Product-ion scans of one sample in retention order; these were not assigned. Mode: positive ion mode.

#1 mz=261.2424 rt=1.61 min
mass;Abundance
220.0594;235
201.0619;225
160.0353;301
160.0054;301
159.0331;449
159.0020;50
158.9913;50
141.0041;235
140.0006;797
99.9799;158
98.9761;999

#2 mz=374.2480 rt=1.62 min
mass;Abundance
359.2427;999
358.2095;138
357.1991;69
357.1212;275
325.1477;66
311.1912;481
311.1750;568
272.1000;120
238.1563;168
238.1497;168
233.1369;111
211.0767;211
161.1251;138
159.1114;344
105.0721;224
88.1234;34
60.0842;85
59.0634;168

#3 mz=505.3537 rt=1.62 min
mass;Abundance
505.3486;496
487.8522;171
487.8366;27
479.3170;331
446.1987;86
445.2334;77
445.1935;999
445.1634;26
417.9995;25
389.1291;612
335.1851;67
333.0670;67
333.0558;37
309.2827;251
279.1246;82
271.2040;121
223.0500;171
155.0694;31
133.0865;42
89.0640;77

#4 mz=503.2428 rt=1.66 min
mass;Abundance
441.0251;475
383.1706;776
380.9554;221
355.1541;427
119.0886;999
105.0770;58
105.0687;174
59.0666;43

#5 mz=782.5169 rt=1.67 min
mass;Abundance
782.5176;999
774.0040;367
765.4949;72
692.4324;14
564.3564;12
507.2961;17
503.3043;23
459.3785;22
371.2265;40
331.1662;16
327.2035;9
309.2815;258
283.1796;13
177.1084;10
133.0875;38

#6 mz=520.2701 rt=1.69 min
mass;Abundance
520.2695;241
503.2529;999
503.2293;515
397.1703;168
383.1785;83
249.1132;312
119.0829;138
105.0723;405
77.0438;111

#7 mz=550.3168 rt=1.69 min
mass;Abundance
550.3146;986
533.3152;179
533.2853;999
309.1304;166
297.1287;311
279.1250;244
237.1635;435
235.1429;53
215.1095;76
184.0766;484
135.0742;80
133.0658;119
119.0858;732

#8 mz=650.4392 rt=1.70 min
mass;Abundance
641.9219;999
633.4006;667
375.2014;47
353.3003;181
309.2784;754
283.1698;122
177.1115;128
133.0848;181
89.0603;45

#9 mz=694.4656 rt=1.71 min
mass;Abundance
694.4608;815
685.9647;999
632.2290;52
579.5535;99
579.5242;762
331.1787;38
309.2791;743
177.1040;110
133.0832;36

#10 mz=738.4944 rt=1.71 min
mass;Abundance
738.4890;999
729.9753;200
729.9533;114
721.4607;113
371.2260;20
309.2771;337

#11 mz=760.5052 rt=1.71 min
mass;Abundance
760.5040;999
751.9888;213
654.2119;37
520.3274;17
507.2828;49
476.3126;8
421.2402;7
419.2250;15
309.2820;257
287.1464;12
281.0552;6
221.1470;22
195.1239;15
177.1157;14
163.0717;9
151.0921;13
133.0869;56

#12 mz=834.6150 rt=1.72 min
mass;Abundance
834.6157;999
635.3807;126
221.1344;30
133.0869;41

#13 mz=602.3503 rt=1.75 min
mass;Abundance
602.3524;999
557.3140;73
557.2673;73
540.1340;216
342.3039;115
310.2813;109
119.0836;17

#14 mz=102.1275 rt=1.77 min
mass;Abundance
102.1296;999
74.0998;71
72.0867;19
60.0843;185
60.0478;819
58.0689;74

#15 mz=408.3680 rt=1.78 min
mass;Abundance
356.9406;764
348.2007;755
343.0251;999
149.0307;329
149.0217;329
113.1347;143

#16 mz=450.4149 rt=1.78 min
mass;Abundance
433.1562;999
161.1322;36
88.1134;134
59.0635;66

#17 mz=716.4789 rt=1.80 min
mass;Abundance
716.4842;999
707.9659;698
309.2790;859
265.1732;36
133.0913;25
133.0791;101
89.0572;62

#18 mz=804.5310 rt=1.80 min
mass;Abundance
804.5351;999
796.0212;258
787.4823;60
595.4155;79
507.2931;24
309.2797;436
221.1358;16
199.0943;30
133.0885;74
89.0592;41

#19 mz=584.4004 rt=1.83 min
mass;Abundance
584.3989;999
575.8869;413
567.4009;34
567.3666;270
543.1783;51
524.2108;66
497.3000;16
497.2748;81
436.2050;45
371.2152;42
335.2868;26
309.2813;437
170.1223;28
133.0844;92
104.1048;22
89.0677;20
89.0594;14

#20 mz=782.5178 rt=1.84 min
mass;Abundance
782.5137;999
779.9916;10
774.4998;10
774.0474;24
773.9995;329
765.4862;68
738.3929;63
738.3655;25
722.3591;18
697.4255;17
697.3881;77
656.3940;28
463.2377;11
415.2512;19
375.2120;11
353.2977;12
331.1761;21
327.0857;9
309.2774;278
283.1787;29
177.1105;15
133.0859;35

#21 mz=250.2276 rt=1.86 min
mass;Abundance
250.2309;791
208.1783;531
166.1327;999
124.0869;695
101.0600;55

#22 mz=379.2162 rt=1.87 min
mass;Abundance
319.1955;999
214.9523;153
196.9301;27

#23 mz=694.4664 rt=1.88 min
mass;Abundance
694.4647;926
685.9515;443
685.9333;64
677.4395;254
634.2957;184
632.3076;31
588.3007;347
588.2805;207
579.5256;999
531.1852;56
529.2125;56
514.2651;125
331.1750;89
309.2807;357

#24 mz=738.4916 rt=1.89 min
mass;Abundance
738.4841;999
729.9825;583
729.9613;46
309.2779;622

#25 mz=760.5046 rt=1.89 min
mass;Abundance
760.5030;999
752.0034;66
751.9686;66
700.3245;128
551.1733;57
532.3396;182
309.2813;491
283.1723;61

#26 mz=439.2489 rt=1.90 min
mass;Abundance
439.2475;999
379.2123;440
319.1956;539
263.1302;244
156.0973;108
133.0659;224
129.0533;24
91.0561;82

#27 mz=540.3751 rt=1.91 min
mass;Abundance
531.8563;999
523.3875;84
523.3604;249
309.2895;145
309.2761;392
133.0903;42
89.0644;130

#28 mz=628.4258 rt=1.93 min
mass;Abundance
628.4340;999
619.9432;34
619.8993;205
611.3954;623
309.2919;72
309.2750;121

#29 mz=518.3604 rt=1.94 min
mass;Abundance
509.8488;999
501.3419;726
309.2773;648
97.1070;29
89.0632;56

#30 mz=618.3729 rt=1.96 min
mass;Abundance
88.1133;999

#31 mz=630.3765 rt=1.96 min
mass;Abundance
630.3803;999
532.3477;179
531.2763;225
527.2100;75
411.1890;28
397.1995;139
360.0580;18
307.1173;33
263.1305;30
133.0709;27
119.0884;81
100.1146;23

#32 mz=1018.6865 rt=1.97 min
mass;Abundance
1018.6866;999
1001.6620;909
807.5620;26
309.2803;109

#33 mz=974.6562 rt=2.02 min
mass;Abundance
974.6625;999
957.6360;750
763.5151;20
309.2789;112

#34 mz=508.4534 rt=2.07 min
mass;Abundance
491.2210;999
490.2267;23
435.1589;620
434.1569;199
433.1645;20
379.0983;619
378.0959;368
377.0928;82
337.1857;46
323.0348;173
322.0342;151
321.0320;94
281.1258;22
242.0636;25
148.0252;22
147.0189;56

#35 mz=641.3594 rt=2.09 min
mass;Abundance
641.3547;999
531.2718;70
493.2112;22
153.1053;25
111.0935;433

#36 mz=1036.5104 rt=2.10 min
mass;Abundance
1036.5084;347
548.3000;398
531.2750;999
411.1837;32
397.2013;74
307.1169;23
263.1243;23
119.0855;40

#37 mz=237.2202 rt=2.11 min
mass;Abundance
219.0933;52
219.0818;157
219.0585;403
195.9593;148
167.1390;137
159.0368;267
158.9995;445
153.0637;87
149.0601;86
113.9561;38
98.9776;999

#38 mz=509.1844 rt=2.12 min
mass;Abundance
509.1879;999
492.2267;81
321.0288;189
251.0449;102
241.0627;57
223.0525;75
159.0778;23
147.1172;89
128.9542;10
83.0546;17

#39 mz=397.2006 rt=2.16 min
mass;Abundance
397.2047;999
315.1643;553
296.2050;326
296.1945;210
295.1942;47
135.0802;31
133.0658;250
119.0871;680

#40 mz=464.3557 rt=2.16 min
mass;Abundance
464.3532;906
447.1165;222
446.3046;999
431.1020;436
429.1020;109
429.0897;327
423.3432;216
423.3294;919
423.3071;525
344.1423;195
295.1917;271
292.2947;404
171.1363;412
59.0672;162

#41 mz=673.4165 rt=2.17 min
mass;Abundance
632.2549;141
614.3646;323
613.4791;92
553.4515;131
553.4254;394
553.2473;599
548.0437;87
490.3553;165
460.2975;173
460.2768;147
459.2830;306
297.1835;193
296.2050;160
296.1977;64
295.1938;373
177.1101;223
143.1545;999
143.1203;304
134.0961;129
89.0578;88

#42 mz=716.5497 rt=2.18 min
mass;Abundance
716.5521;999
699.5222;8
699.3897;7
656.4221;228
656.3785;19
655.4263;43
601.5159;13
554.2581;6
503.3089;157
460.2082;27
459.2804;11
459.2075;24
438.2012;14
412.3271;34
353.2093;11
309.2731;12
302.2117;16
301.2087;12
221.1404;10
177.1134;25
133.0866;31
89.0616;10

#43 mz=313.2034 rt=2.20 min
mass;Abundance
313.2014;50
295.1957;999
239.0619;51
205.0844;154
192.8374;21
149.0241;760
91.0557;526
65.0405;33

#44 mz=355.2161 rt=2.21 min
mass;Abundance
355.2192;152
313.2060;37
296.1960;21
295.1956;999

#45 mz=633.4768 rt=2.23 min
mass;Abundance
616.1736;131
591.4178;44
574.4201;87
573.4208;999
573.2562;43
571.1827;52
513.1373;25
498.1529;57
453.1944;52
411.1851;37
387.2502;21
377.1960;76
355.2739;75
256.9713;23
103.1343;22
103.0868;29
102.1306;74
101.1097;43
100.1132;36

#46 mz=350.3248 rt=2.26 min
mass;Abundance
350.3213;999
333.3032;913
333.2395;108
333.1655;81
333.1436;62
333.0029;100
297.9156;58
267.1558;90
266.1593;55
255.0027;108
223.0797;38
186.0320;35
184.1773;54
181.0558;45
166.0951;33
165.0980;33
151.0965;783
139.0585;40
133.0842;68
113.0576;101
98.9831;78
89.0621;241

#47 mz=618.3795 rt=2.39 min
mass;Abundance
618.3765;986
559.1880;117
336.1835;999
88.1127;222

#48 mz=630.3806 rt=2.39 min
mass;Abundance
630.3803;999
570.2416;248
531.2709;359
397.1924;26
281.0429;44
119.0827;85
100.1132;43
81.0720;12

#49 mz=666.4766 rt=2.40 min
mass;Abundance
666.4698;999
649.4552;193
649.4230;97
649.3975;72
649.3050;72
631.4564;286
631.4341;361
606.4731;117
605.4811;23
393.3005;56
322.2184;85
322.2097;34
309.2774;539
239.1484;137
89.0666;27
59.0618;15

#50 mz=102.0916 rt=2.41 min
mass;Abundance
102.0938;999
84.0863;23
74.0982;59
60.0863;167
60.0484;971
58.0677;74

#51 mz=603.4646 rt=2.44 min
mass;Abundance
603.4735;627
439.1896;43
395.1765;20
321.2094;999
101.1093;26

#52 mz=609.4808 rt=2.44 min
mass;Abundance
609.4887;173
327.2265;999
133.9762;43

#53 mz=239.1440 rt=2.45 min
mass;Abundance
239.1433;999
197.0910;462
180.9711;332
163.0741;656
155.0414;102
136.0779;48
133.0841;95
105.0352;253

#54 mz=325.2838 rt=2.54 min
mass;Abundance
325.2832;999
223.1109;217
208.1761;105
180.1669;98
81.0695;22

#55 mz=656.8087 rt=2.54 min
mass;Abundance
656.8102;60
654.3312;35
639.3100;999
638.3058;25
637.3036;212
583.2478;374
582.2462;88
581.2403;82
527.1843;76
526.1775;40
525.1826;28

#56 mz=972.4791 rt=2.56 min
mass;Abundance
972.4788;189
654.3326;231
638.3079;29
637.3044;999
581.2424;180
525.1792;28

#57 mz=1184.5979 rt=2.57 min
mass;Abundance
1184.5959;444
637.3096;56
548.3009;112
531.2731;999
411.1778;27
397.2011;50
307.1179;22
119.0861;28

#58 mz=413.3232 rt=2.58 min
mass;Abundance
413.3246;999
413.2614;304
413.1803;221
413.0784;22

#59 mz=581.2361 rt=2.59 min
mass;Abundance
581.2443;999
525.1782;194
469.1154;63
393.0916;61
393.0811;19
337.0251;148
239.0526;17
147.1156;9

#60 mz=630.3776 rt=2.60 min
mass;Abundance
630.3759;999
531.2775;611
397.2019;41
397.1824;38
263.1231;28
243.0907;16
235.1488;32
133.0628;34
119.0867;159
100.1138;115
83.0876;22

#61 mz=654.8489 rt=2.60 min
mass;Abundance
638.3116;193
637.3062;999
582.2444;67
581.2433;463
525.1816;144
469.1189;23
393.0870;44
337.0229;39

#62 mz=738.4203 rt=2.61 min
mass;Abundance
738.4143;999
637.3099;181
637.2849;58
581.2470;81
525.1895;105
102.1293;128
102.0905;26
101.1096;37
100.1142;17
60.0809;7

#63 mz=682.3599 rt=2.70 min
mass;Abundance
682.3593;999
637.3148;106
637.3006;154
581.2429;105
525.1587;36

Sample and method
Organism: Homo sapiens
Dose: 1 uM
Material: white adipose tissue
Method: positive ion mode
Time: 7 days
Data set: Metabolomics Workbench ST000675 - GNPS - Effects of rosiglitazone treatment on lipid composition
